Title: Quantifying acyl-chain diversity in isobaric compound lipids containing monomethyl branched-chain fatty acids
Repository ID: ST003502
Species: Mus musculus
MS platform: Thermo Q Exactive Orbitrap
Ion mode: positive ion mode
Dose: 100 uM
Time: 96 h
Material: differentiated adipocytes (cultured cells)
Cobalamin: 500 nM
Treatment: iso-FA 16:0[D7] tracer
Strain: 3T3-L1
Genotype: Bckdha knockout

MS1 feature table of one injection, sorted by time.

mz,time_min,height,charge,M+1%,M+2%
871.8790,27.28,1.0e6,1,55,-
584.5624,27.28,4.5e5,-,-,-
848.8057,27.29,2.6e6,1,59,-
826.8236,27.29,1.3e6,1,61,18
813.7303,27.29,9.0e5,1,57,19
913.9286,27.29,8.6e5,1,58,19
927.9445,27.29,5.6e5,1,69,28
864.7785,27.29,4.4e5,-,-,-
888.8376,27.31,1.0e6,1,67,-
918.8469,27.31,8.9e5,1,61,-
899.9129,27.31,5.3e5,1,72,-
885.8973,27.31,4.8e5,1,58,-
874.8635,27.31,3.9e5,-,-,-
866.8168,27.32,2.4e6,1,62,21
920.9342,27.33,5.0e5,1,65,-
912.8377,27.36,1.3e6,1,59,21
391.3104,27.36,3.5e5,1,26,-
589.5549,27.38,2.3e6,1,41,-
830.8015,27.38,7.4e5,-,-,-
874.7855,27.38,5.2e5,-,-,-
796.7378,27.38,4.3e5,-,-,-
795.7262,27.38,3.8e5,-,-,-
836.7689,27.38,3.2e5,1,59,-
846.8654,27.39,5.8e5,1,33,-
572.5959,27.39,4.4e5,1,47,-
822.7901,27.41,2.8e6,1,51,10
867.7774,27.41,2.1e6,1,62,18
800.8079,27.41,1.5e6,1,55,18
887.9126,27.41,1.0e6,1,69,24
845.7959,27.41,8.4e5,1,66,18
873.8968,27.41,7.2e5,1,56,17
901.9281,27.41,6.6e5,1,74,-
932.9005,27.41,5.9e5,1,70,20
859.8813,27.41,4.6e5,1,67,19
838.7630,27.41,3.7e5,1,60,-
883.7495,27.41,3.3e5,1,57,20
890.8537,27.42,6.9e5,1,60,-
946.9159,27.42,3.7e5,1,89,27
904.8706,27.42,3.1e5,1,76,-
918.8857,27.44,3.8e5,1,65,-
939.9072,27.47,1.8e6,1,59,26
894.9194,27.47,1.4e6,1,58,17
864.8336,27.51,2.1e6,1,54,-
857.7353,27.51,7.5e5,-,-,-
930.8479,27.51,6.4e5,1,61,-
591.5703,27.51,4.1e5,-,-,-
819.7798,27.52,2.3e6,1,55,17
577.5186,27.52,1.7e6,1,38,-
906.8845,27.52,1.4e6,1,68,21
866.8142,27.54,1.4e6,1,56,20
892.8688,27.54,1.0e6,1,59,-
878.8532,27.54,9.2e5,1,56,-
920.8999,27.55,1.1e6,1,81,-
858.7383,27.55,4.7e5,1,39,-
1102.9946,27.55,3.7e5,-,-,-
535.5081,27.60,5.5e5,1,40,-
1076.9785,27.60,4.7e5,1,63,30
566.5581,27.60,4.2e5,-,-,-
958.8795,27.62,2.5e6,1,68,28
884.8207,27.62,2.2e6,1,66,26
820.7384,27.62,2.1e6,-,-,-
848.7697,27.62,2.1e6,-,-,-
369.3511,27.62,1.1e6,1,30,-
846.7541,27.62,9.5e5,-,-,-
613.5704,27.62,7.6e5,1,51,15
794.7230,27.62,7.0e5,1,47,-
830.8021,27.62,7.0e5,-,-,-
855.8132,27.62,6.5e5,1,68,-
792.7074,27.62,5.1e5,-,-,-
828.7867,27.62,4.5e5,-,-,-
819.7263,27.62,3.9e5,-,-,-
1103.9976,27.62,3.2e5,-,-,-
551.5030,27.63,2.7e6,1,43,9
793.7641,27.65,2.9e6,1,51,15
880.8687,27.65,1.6e6,1,66,21
866.8527,27.65,1.2e6,1,56,18
839.8238,27.65,1.0e6,1,28,7
852.8372,27.65,7.8e5,1,63,21
831.7199,27.65,7.0e5,1,53,24
894.8838,27.66,1.1e6,1,79,-
914.8524,27.67,4.6e5,1,70,21
509.4928,27.67,3.2e5,1,39,-
846.7543,27.70,2.8e6,1,54,-
857.8286,27.70,2.6e6,1,50,21
876.8006,27.70,2.5e6,1,61,-
818.7231,27.70,2.2e6,1,59,-
855.8135,27.70,2.1e6,1,62,-
827.7825,27.70,2.0e6,1,65,-
831.8119,27.70,1.9e6,1,46,13
794.7226,27.70,1.9e6,1,58,-
792.7074,27.70,1.5e6,1,50,-
878.8148,27.70,1.4e6,1,52,-
874.7859,27.70,1.4e6,1,73,-
796.7376,27.70,1.1e6,1,45,-
892.8314,27.70,1.0e6,1,59,25
836.8427,27.70,8.5e5,1,53,-
801.7666,27.70,8.2e5,1,53,-
883.8446,27.70,7.9e5,-,-,-
937.8193,27.70,7.7e5,1,74,27
834.7551,27.70,7.7e5,1,49,-
